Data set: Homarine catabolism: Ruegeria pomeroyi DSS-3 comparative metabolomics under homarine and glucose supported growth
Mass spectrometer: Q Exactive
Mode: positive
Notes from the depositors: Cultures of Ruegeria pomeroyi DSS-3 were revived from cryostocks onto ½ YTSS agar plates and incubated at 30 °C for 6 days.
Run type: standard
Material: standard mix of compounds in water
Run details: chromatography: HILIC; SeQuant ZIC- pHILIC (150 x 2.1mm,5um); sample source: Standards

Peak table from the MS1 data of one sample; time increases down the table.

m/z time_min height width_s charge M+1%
159.076 7.18 4.9e4 16 - -
93.045 7.18 3.4e4 11 - -
405.161 7.18 2.3e4 6 - -
148.097 7.20 3.0e4 24 - -
136.076 7.20 2.5e4 28 - -
266.100 7.20 1.9e4 16 - -
261.121 7.21 1.3e5 34 - -
235.080 7.21 4.8e4 37 - -
108.058 7.21 1.6e4 7 - -
391.960 7.23 3.7e4 9 - -
211.069 7.23 3.7e4 19 - -
286.249 7.23 1.8e4 11 - -
396.916 7.24 2.7e4 10 - -
105.068 7.24 2.3e4 21 - -
250.051 7.26 1.1e5 59 - -
236.073 7.26 4.8e4 16 - -
474.893 7.26 2.8e4 18 - -
88.076 7.27 1.7e5 486 - -
93.041 7.27 6.1e4 48 - -
166.086 7.27 3.3e4 20 - -
139.050 7.29 6.2e4 40 - -
329.280 7.29 4.8e4 67 - -
193.095 7.29 3.9e4 20 - -
97.992 7.29 3.1e4 13 - -
171.138 7.29 2.7e4 14 - -
400.244 7.30 2.4e4 6 - -
78.081 7.32 6.7e4 15 - -
152.147 7.32 5.8e4 7 - -
162.009 7.32 3.5e4 16 - -
182.117 7.32 2.6e4 7 - -
152.047 7.33 5.8e4 52 - -
350.182 7.33 2.6e4 9 - -
168.027 7.33 2.3e4 6 - -
130.086 7.35 5.4e4 20 - -
112.359 7.35 4.2e4 15 - -
400.887 7.35 4.0e4 33 - -
112.136 7.35 3.4e4 12 - -
96.028 7.36 3.6e4 11 - -
179.163 7.36 3.1e4 4 - -
175.059 7.38 7.3e4 13 - -
112.029 7.39 1.0e5 15 - -
150.006 7.39 5.6e4 17 - -
145.985 7.39 3.6e4 10 - -
245.076 7.41 6.8e4 8 - -
200.122 7.41 6.3e4 19 - -
84.058 7.41 2.7e4 10 - -
88.113 7.42 3.5e4 8 - -
105.045 7.44 6.6e4 26 - -
112.360 7.44 6.5e4 7 - -
449.385 7.45 9.3e4 20 - -
136.051 7.45 8.7e4 15 - -
323.138 7.45 4.8e4 21 - -
137.107 7.47 4.0e4 16 - -
111.056 7.48 1.6e5 4 - -
141.066 7.48 1.5e5 5 - -
69.045 7.48 1.4e5 4 - -
225.099 7.48 8.1e4 15 - -
94.046 7.51 7.5e4 23 - -
274.274 7.51 4.7e4 14 - -
392.038 7.51 4.5e4 8 - -
184.002 7.53 6.2e4 21 - -
112.113 7.53 6.0e4 8 - -
111.989 7.53 4.8e4 10 - -
67.042 7.53 2.5e4 8 - -
154.072 7.56 1.4e5 13 - -
251.081 7.56 3.8e4 9 - -
164.015 7.56 3.6e4 8 - -
118.123 7.57 4.8e4 40 - -
397.270 7.57 3.4e4 6 - -
102.128 7.57 3.1e4 8 - -
106.087 7.59 1.6e5 138 - -
172.116 7.61 1.7e5 191 - -
342.202 7.61 6.2e4 10 - -
86.097 7.61 4.7e4 14 - -
100.040 7.61 4.3e4 7 - -
98.060 7.61 2.8e4 6 - -
73.040 7.62 6.8e4 44 - -
351.125 7.62 5.8e4 10 - -
250.988 7.62 3.7e4 7 - -
142.042 7.64 7.4e4 12 - -
229.199 7.67 5.5e4 10 - -
203.046 7.67 5.2e4 19 - -
161.096 7.67 5.2e4 14 - -
190.050 7.67 5.1e4 14 - -
512.137 7.67 4.5e4 14 - -
191.111 7.68 1.2e5 56 - -
118.420 7.68 8.0e4 9 - -
91.055 7.68 3.8e4 19 - -
181.064 7.70 1.6e5 16 - -
177.993 7.70 7.7e4 13 - -
212.143 7.70 6.3e4 6 - -
434.159 7.70 5.6e4 13 - -
243.101 7.71 1.2e5 16 - -
157.064 7.71 1.0e5 14 - -
91.051 7.71 7.3e4 20 - -
278.102 7.71 6.7e4 15 - -
118.110 7.73 1.5e5 18 - -
118.020 7.74 1.2e5 12 - -
301.050 7.74 7.7e4 16 - -
141.000 7.74 7.4e4 94 - -
146.045 7.74 5.0e4 15 - -
141.037 7.76 9.2e4 16 - -
93.022 7.77 9.3e4 20 - -
235.165 7.77 5.1e4 10 - -
117.753 7.79 1.7e5 15 - -
118.421 7.79 1.6e5 6 - -
226.788 7.79 7.8e4 24 - -
429.116 7.79 6.0e4 6 - -
154.061 7.80 1.0e5 16 - -
193.083 7.82 1.6e5 20 - -
200.980 7.85 1.4e5 26 - -
294.206 7.85 7.3e4 8 - -
113.046 7.86 1.1e5 11 - -
390.196 7.86 8.7e4 12 - -
73.040 7.86 7.8e4 5 - -
80.050 7.88 8.4e4 77 - -
230.248 7.88 4.6e4 55 - -
331.112 7.89 1.7e5 17 - -
112.062 7.89 4.8e4 5 - -
226.180 7.89 4.4e4 17 - -
479.192 7.91 8.4e4 23 - -
108.081 7.92 6.1e4 26 - -
174.039 7.94 6.7e4 15 - -
109.051 7.94 4.4e4 6 - -
105.044 7.95 5.7e4 11 - -
156.102 7.95 4.8e4 15 - -
501.174 7.97 6.9e4 9 - -
195.088 7.98 1.5e5 4 - -
129.066 7.98 1.5e5 4 - -
232.119 7.98 1.5e5 4 - -
94.046 7.98 1.3e5 4 - -
88.051 7.98 1.2e5 7 - -
90.092 7.98 1.2e5 10 - -
100.040 7.98 1.1e5 6 - -
96.056 7.98 9.2e4 8 - -
159.076 7.98 9.2e4 6 - -
91.051 7.98 7.8e4 32 - -
89.035 7.98 5.2e4 4 - -
107.061 7.98 4.7e4 13 - -
86.097 7.98 4.7e4 8 - -
118.123 8.00 6.2e4 23 - -
137.115 8.00 4.6e4 39 - -
236.073 8.00 4.0e4 13 - -
397.270 8.00 3.5e4 18 - -
384.358 8.00 3.1e4 9 - -
392.037 8.01 9.3e4 14 - -
261.121 8.01 7.8e4 35 - -
584.206 8.01 5.1e4 5 - -
125.107 8.03 7.0e4 15 - -
198.185 8.03 4.0e4 26 - -
208.170 8.03 2.7e4 10 - -
113.046 8.04 1.7e5 19 - -
374.109 8.06 4.2e4 15 - -
112.062 8.06 3.6e4 10 - -
528.199 8.06 3.6e4 18 - -
67.042 8.06 3.5e4 25 - -
136.076 8.06 3.3e4 9 - -
121.084 8.07 5.4e4 17 - -
229.199 8.07 4.6e4 12 - -
342.202 8.07 3.3e4 8 - -
77.039 8.11 8.6e4 12 - -
360.228 8.11 7.2e4 26 - -
95.050 8.11 7.0e4 45 - -
102.047 8.11 5.9e4 30 - -
105.090 8.11 3.7e4 22 - -
105.127 8.11 2.6e4 5 - -
282.083 8.11 2.5e4 7 - -
80.948 8.12 7.5e4 16 - -
75.100 8.12 4.6e4 16 - -
222.112 8.12 4.1e4 28 - -
395.088 8.12 4.0e4 16 - -
120.066 8.12 3.6e4 6 - -
335.179 8.12 3.3e4 12 - -
82.945 8.12 3.2e4 11 - -
193.133 8.12 2.7e4 7 - -
147.100 8.14 1.5e5 26 - -
415.295 8.14 7.3e4 31 - -
91.055 8.14 6.0e4 24 - -
226.107 8.14 2.9e4 9 - -
123.040 8.15 1.5e5 17 - -
107.077 8.15 1.4e5 28 - -
91.042 8.15 8.5e4 40 - -
116.107 8.15 3.4e4 24 - -
148.112 8.15 2.9e4 20 - -
104.058 8.17 1.5e5 26 - -
333.085 8.17 1.2e5 15 1 28
339.093 8.17 9.7e4 15 - -
232.097 8.17 5.5e4 13 - -
292.035 8.17 4.6e4 15 - -
274.274 8.17 4.2e4 46 - -
198.149 8.17 4.2e4 61 - -
77.039 8.18 9.7e4 15 - -
278.102 8.18 9.5e4 18 - -
61.048 8.18 4.3e4 8 - -
164.126 8.18 3.9e4 13 - -
171.138 8.18 2.2e4 5 - -
145.084 8.20 5.9e4 40 - -
506.217 8.20 5.2e4 21 - -
186.091 8.20 4.0e4 17 - -
611.232 8.20 3.1e4 14 - -
